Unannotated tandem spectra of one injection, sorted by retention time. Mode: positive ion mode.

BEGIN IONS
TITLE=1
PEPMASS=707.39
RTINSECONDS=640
364.2632 28
365.1683 999
544.3123 65
646.2771 84
647.2677 24
662.4077 29
670.2405 24
688.3508 188
689.3234 210
690.3450 115
END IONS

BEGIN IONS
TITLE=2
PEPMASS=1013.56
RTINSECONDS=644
509.3542 80
671.3967 228
689.3264 387
690.3983 117
833.4158 527
834.4665 158
851.3862 999
852.4711 339
893.3776 79
953.4489 915
954.5167 278
994.4245 118
995.4249 342
996.5245 136
END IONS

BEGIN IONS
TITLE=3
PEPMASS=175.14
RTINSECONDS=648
111.9732 178
115.0774 37
115.9757 105
128.9773 310
130.0522 238
131.9577 50
146.0044 30
146.9054 26
148.0445 22
156.0315 64
156.9723 999
158.0839 375
159.0812 82
END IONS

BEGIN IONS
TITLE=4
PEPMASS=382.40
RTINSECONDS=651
202.0761 465
203.0861 73
266.1421 54
321.0468 49
322.1432 54
323.1430 135
338.2707 113
339.2333 118
363.2134 818
364.2335 999
365.2293 835
366.1035 162
373.0598 107
374.3189 57
END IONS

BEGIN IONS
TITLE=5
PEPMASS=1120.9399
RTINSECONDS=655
722.1307 25
767.5891 29
768.6803 23
769.5939 71
778.3607 37
783.4731 134
876.5826 27
921.4562 42
1064.0422 24
1101.7504 651
1102.7396 999
1103.7632 334
END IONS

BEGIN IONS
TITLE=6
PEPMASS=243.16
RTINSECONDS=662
128.9880 141
157.0993 66
177.9577 32
183.0104 529
184.0935 75
197.1207 186
198.0893 72
199.1114 57
200.9651 111
215.2077 136
223.9965 743
225.1019 999
226.0614 733
227.1408 248
END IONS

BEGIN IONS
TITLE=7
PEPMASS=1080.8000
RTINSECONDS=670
729.5767 70
738.6290 59
1044.8685 37
1045.5933 22
1061.5431 137
1062.6610 999
1063.7712 539
END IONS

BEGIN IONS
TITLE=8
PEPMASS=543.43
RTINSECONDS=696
381.1664 267
423.1319 158
452.1809 93
482.1800 325
483.1919 497
498.2227 143
499.5045 111
500.2938 194
524.1731 851
525.3327 999
526.2758 638
532.9244 252
533.5250 129
534.2460 143
END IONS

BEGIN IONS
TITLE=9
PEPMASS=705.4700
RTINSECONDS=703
525.2704 124
543.3254 626
544.3712 139
585.1858 230
615.2233 70
631.0693 151
644.2744 288
645.2946 877
646.3578 277
660.3668 168
674.3152 210
686.2302 721
687.2600 999
688.3856 602
END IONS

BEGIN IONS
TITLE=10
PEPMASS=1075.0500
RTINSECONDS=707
479.3914 124
723.5109 700
724.5568 216
830.5388 999
831.6339 367
961.7631 178
962.7816 118
1002.8134 88
1003.8690 84
1046.8353 107
1047.8660 75
1055.6575 120
1056.7471 412
1057.7263 218
END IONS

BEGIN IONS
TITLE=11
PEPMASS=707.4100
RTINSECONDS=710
364.3088 31
365.1745 999
544.2792 39
646.2787 64
647.1391 30
664.2786 24
668.1791 22
688.4143 166
689.4593 174
690.3754 100
END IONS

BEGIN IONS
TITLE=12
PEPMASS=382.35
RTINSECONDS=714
202.1299 586
203.1386 78
320.9541 200
337.2758 100
338.2524 212
339.1401 71
340.9091 35
351.6862 74
353.3188 64
363.1921 999
364.2124 940
365.2312 867
366.2329 71
369.7273 37
END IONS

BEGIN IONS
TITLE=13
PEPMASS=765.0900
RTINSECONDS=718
542.4232 418
584.4358 173
673.5071 352
704.3057 127
705.3184 153
733.8157 717
734.5333 230
735.2713 278
742.5222 999
743.1780 557
743.9594 674
746.3026 669
747.3958 916
748.2214 155
END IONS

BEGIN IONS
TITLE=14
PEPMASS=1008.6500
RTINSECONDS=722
325.1376 155
671.5687 420
685.6417 384
900.8182 71
933.9091 57
934.6096 164
947.9091 55
971.2749 221
985.2728 57
988.8637 112
989.4369 568
990.2432 999
990.8688 434
991.5342 617
END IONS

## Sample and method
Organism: Bacillus subtilis
Instrument: LTQ FT
Preparation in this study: Microbial colonies sampled directly with a Prosolia flow-probe liquid microjunction surface sampling; MS1 acquisition on LTQ FT.
Method: flow-probe liquid microjunction sampling, LTQ FT, MS1
Material: microbial culture
Strain: 3610
Dataset: 40 Microbial Strains Worldwide Real-Time Metabolomics Using Flow-Probe Raw Thermo Files
